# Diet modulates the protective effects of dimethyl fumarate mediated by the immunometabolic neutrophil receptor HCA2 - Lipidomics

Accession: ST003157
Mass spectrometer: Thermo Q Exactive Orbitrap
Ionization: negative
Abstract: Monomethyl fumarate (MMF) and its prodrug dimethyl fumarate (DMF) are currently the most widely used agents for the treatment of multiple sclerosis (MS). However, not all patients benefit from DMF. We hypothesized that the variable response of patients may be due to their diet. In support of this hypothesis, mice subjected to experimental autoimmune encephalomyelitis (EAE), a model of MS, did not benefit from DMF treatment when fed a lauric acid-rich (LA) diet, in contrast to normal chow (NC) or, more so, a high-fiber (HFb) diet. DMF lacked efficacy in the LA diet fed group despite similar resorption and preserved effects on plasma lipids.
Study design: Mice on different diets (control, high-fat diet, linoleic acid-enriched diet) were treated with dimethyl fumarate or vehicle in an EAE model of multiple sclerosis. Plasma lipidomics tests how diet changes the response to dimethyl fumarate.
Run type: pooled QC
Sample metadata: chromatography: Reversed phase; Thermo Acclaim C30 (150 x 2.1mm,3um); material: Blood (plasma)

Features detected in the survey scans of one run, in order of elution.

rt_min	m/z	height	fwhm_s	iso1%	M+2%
26.13	1194.9959	3.2e4	205	-	-
26.16	398.9513	3.1e4	340	-	-
26.18	702.8771	3.1e4	93	-	-
26.29	566.9014	3.6e4	66	-	-
26.29	634.8894	3.4e4	57	-	-
26.33	1394.7207	2.7e4	13	-	-
26.43	1164.9579	5.1e4	223	-	-
26.43	1126.8973	4.1e4	135	-	-
26.50	696.3976	4.9e4	15	-	-
26.50	872.6170	3.8e4	55	-	-
26.50	1210.9925	3.6e4	103	-	-
26.50	1239.0220	3.2e4	159	-	-
26.50	662.4183	3.1e4	46	-	-
26.50	827.5866	3.0e4	69	-	-
26.50	790.5221	3.0e4	46	-	-
26.50	434.8934	3.0e4	11	-	-
26.50	818.5533	2.9e4	21	-	-
26.50	1046.7490	2.9e4	135	-	-
26.50	724.4294	2.7e4	37	-	-
26.61	742.8745	2.9e4	98	-	-
26.65	688.4307	2.9e4	31	-	-
26.70	1156.9306	2.8e4	38	-	-
26.83	1283.7857	3.1e4	33	-	-
26.83	783.8366	3.0e4	86	-	-
26.86	1222.0214	4.1e4	94	-	-
26.97	1231.7918	2.8e4	25	-	-
26.99	1215.8064	3.4e4	20	-	-
27.04	1134.7953	3.4e4	40	-	-
27.04	1147.8172	3.3e4	368	-	-
27.04	1139.8082	3.0e4	14	-	-
27.04	1032.8126	2.8e4	37	-	-
27.09	1193.9919	4.5e4	293	-	-
27.09	1165.9573	4.2e4	221	-	-
27.09	964.8257	2.8e4	55	-	-
27.09	1212.9935	2.7e4	175	-	-
27.11	1127.9004	3.5e4	58	-	-
27.11	1218.7860	3.0e4	30	-	-
27.11	1364.7922	2.8e4	67	-	-
27.13	1472.7358	3.8e4	183	-	-
27.13	1044.8352	2.9e4	42	-	-
27.13	1124.7680	2.8e4	153	-	-
27.15	1540.7213	3.3e4	96	-	-
27.15	1202.7818	2.9e4	32	-	-
27.20	1554.7381	2.9e4	77	-	-
27.22	943.8593	4.5e4	385	-	-
27.22	1137.9283	4.5e4	105	-	-
27.22	1326.7336	2.9e4	97	-	-
27.22	594.8832	2.8e4	134	-	-
27.22	1038.8160	2.7e4	115	-	-
27.25	923.8236	2.7e4	23	-	-
27.45	997.8314	5.9e4	110	-	-
27.45	888.5992	3.6e4	8	-	-
27.45	1030.8209	3.2e4	27	-	-
27.45	692.8748	2.7e4	34	-	-
27.56	1105.8128	3.0e4	26	-	-
27.59	1098.8072	2.8e4	32	-	-
27.61	719.8604	3.0e4	88	-	-
27.63	1296.8045	3.4e4	175	-	-
27.70	1540.7191	3.8e4	10	-	-
27.70	1408.7349	3.0e4	57	-	-
27.85	1269.7719	2.7e4	157	-	-
27.90	1221.0184	4.6e4	45	-	-
27.95	894.8441	5.0e4	14	-	-
28.04	1215.8024	2.7e4	46	-	-
28.19	1066.8083	2.9e4	88	-	-
28.19	882.6458	2.8e4	131	77	-
28.24	760.4913	1.1e5	29	-	-
28.24	756.5044	3.9e4	23	-	-
28.24	1240.0244	2.8e4	45	-	-
28.26	1340.7474	3.2e4	75	-	-
28.31	1106.8005	2.9e4	12	-	-
28.44	1082.8121	3.4e4	33	-	-
28.44	976.8470	2.9e4	34	-	-
28.49	702.8767	3.9e4	51	-	-
28.49	634.8893	3.3e4	19	-	-
28.51	1394.7205	2.7e4	19	-	-
28.59	628.8906	3.0e4	179	-	-
28.64	1136.9249	5.2e4	38	-	-
28.64	1133.7998	4.2e4	54	-	-
28.64	1194.9949	3.0e4	112	-	-
28.64	1351.7773	2.8e4	17	-	-
28.76	962.8320	4.0e4	37	-	-
28.76	1139.8080	2.9e4	23	-	-
28.83	1285.7643	2.7e4	28	-	-
28.87	1022.7976	2.8e4	51	-	-
28.96	1364.7921	2.9e4	54	-	-
28.98	1108.8952	3.4e4	31	-	-
28.98	1269.7705	3.1e4	97	-	-
29.01	1182.9600	3.3e4	18	-	-
29.01	1365.9761	2.8e4	164	-	-
29.03	828.8501	3.1e4	37	-	-
29.03	1163.8062	2.9e4	11	-	-
29.03	1032.8134	2.7e4	23	-	-
29.05	1037.8258	3.6e4	57	-	-
29.08	566.9009	3.9e4	7	-	-
29.08	770.8643	3.0e4	31	-	-
29.18	1217.7770	3.1e4	59	-	-
29.18	1210.9921	2.9e4	91	80	-
29.18	787.8480	2.7e4	37	-	-
29.18	753.8538	2.7e4	37	-	-
29.26	634.8888	3.8e4	18	-	-
29.30	784.5726	3.5e4	43	43	-
29.39	1486.7516	4.4e4	215	-	-
29.39	1134.7968	3.1e4	6	-	-
29.39	1044.8353	3.1e4	42	-	-
29.39	1070.7950	2.9e4	40	-	-
29.43	469.7816	3.0e4	50	-	-
29.48	1095.8178	3.2e4	15	-	-
29.59	634.8891	3.9e4	10	-	-
29.62	702.8768	3.9e4	8	-	-
29.62	566.9011	3.8e4	13	-	-
29.62	498.9141	3.4e4	7	-	-
29.64	1030.8196	3.1e4	120	-	-
29.66	1127.8996	3.2e4	27	-	-
29.66	818.8329	3.0e4	69	-	-
29.70	1163.8054	3.3e4	11	-	-
29.75	787.8479	2.9e4	32	-	-
29.88	861.8272	3.1e4	44	-	-
29.90	700.4423	5.8e4	34	-	-
29.90	812.6040	3.0e4	78	-	-
29.97	1114.7346	2.7e4	99	-	-
30.01	1283.7853	2.9e4	21	-	-
30.03	826.5834	5.2e4	144	-	-
30.06	1046.7479	3.4e4	72	-	-
30.08	1022.7974	3.0e4	46	-	-
30.15	566.9010	3.4e4	29	-	-
30.17	1147.8162	2.8e4	97	-	-
30.26	844.5855	3.8e4	13	-	-
30.35	1215.8025	3.2e4	48	-	-
30.37	1326.7332	2.9e4	42	-	-
30.42	798.5514	7.4e4	395	-	-
30.42	1264.7283	2.8e4	11	-	-
30.42	929.8186	2.7e4	11	-	-
30.44	854.6146	4.4e4	183	-	-
30.46	729.5127	3.4e4	44	-	-
30.53	1201.7858	3.6e4	44	-	-
30.62	935.8455	3.2e4	76	-	-
30.82	1037.8258	3.1e4	31	73	-
31.06	707.8236	2.9e4	35	-	-
31.09	1066.8076	3.0e4	131	-	-
31.11	946.8376	2.9e4	151	-	-
31.13	673.7445	3.1e4	163	-	-
31.13	757.5436	2.8e4	155	-	-
31.29	718.4450	2.8e4	63	-	-
31.42	1022.7978	2.9e4	127	-	-
31.45	1105.8113	2.7e4	5	-	-
31.49	855.6172	3.0e4	111	-	-
31.49	1269.7686	2.8e4	181	-	-
31.49	1051.7777	2.8e4	232	-	-
31.56	702.8771	3.6e4	20	-	-
31.67	997.8104	3.3e4	10	-	-
31.69	434.8934	3.2e4	200	-	-
31.71	743.4921	6.4e4	174	-	-
31.71	799.5545	4.0e4	305	-	-
31.71	750.4627	3.1e4	206	-	-
31.73	707.4290	3.1e4	45	-	-
31.76	840.8728	4.2e4	9	-	-
31.80	1124.7677	3.0e4	58	-	-
31.80	1037.8265	2.8e4	35	-	-
31.82	724.4292	3.2e4	125	-	-
31.82	935.8440	3.2e4	39	-	-
31.85	987.7965	2.7e4	13	-	-
31.87	1134.7924	2.8e4	8	-	-
31.89	1147.8157	2.9e4	78	-	-
31.89	1622.7269	2.7e4	13	-	-
31.91	1030.8182	2.8e4	20	-	-
31.96	702.8768	3.1e4	16	-	-
32.07	718.4807	3.9e4	87	-	-
32.16	861.8280	3.3e4	84	-	-
32.20	1364.7920	3.0e4	29	-	-
32.22	1154.9278	3.0e4	105	-	-
32.22	1340.7471	2.7e4	116	-	-
32.24	1114.7339	3.3e4	106	-	-
32.24	1540.7215	2.9e4	74	-	-
32.24	1365.9770	2.7e4	82	-	-
32.29	1066.8094	3.2e4	33	-	-
32.31	840.8721	2.7e4	33	-	-
32.33	1285.7626	2.7e4	70	-	-
32.38	929.8184	3.2e4	27	-	-
32.40	465.7872	2.8e4	32	-	-
32.51	666.3684	6.7e4	424	-	-
32.58	862.8491	3.1e4	85	-	-
32.60	1037.8251	3.2e4	41	67	-
32.64	1095.8190	2.7e4	176	-	-
32.69	702.8767	2.9e4	13	-	-
32.73	673.7446	3.0e4	29	-	-
32.73	565.8005	2.7e4	55	-	-
32.76	1066.8088	4.1e4	29	-	-
32.80	1071.8220	2.7e4	20	-	-
32.82	1337.7566	3.2e4	102	-	-
32.91	1165.9598	3.3e4	59	-	-
32.91	1326.7318	3.1e4	61	-	-
32.93	962.8307	3.2e4	89	-	-
32.95	1201.7842	3.2e4	149	-	-
32.95	896.8373	2.9e4	13	-	-
32.95	1003.8331	2.9e4	9	-	-
33.06	634.8890	3.4e4	13	-	-
33.06	702.8771	2.7e4	19	-	-
33.24	861.8279	3.4e4	37	-	-
33.26	572.8524	3.4e4	43	-	-
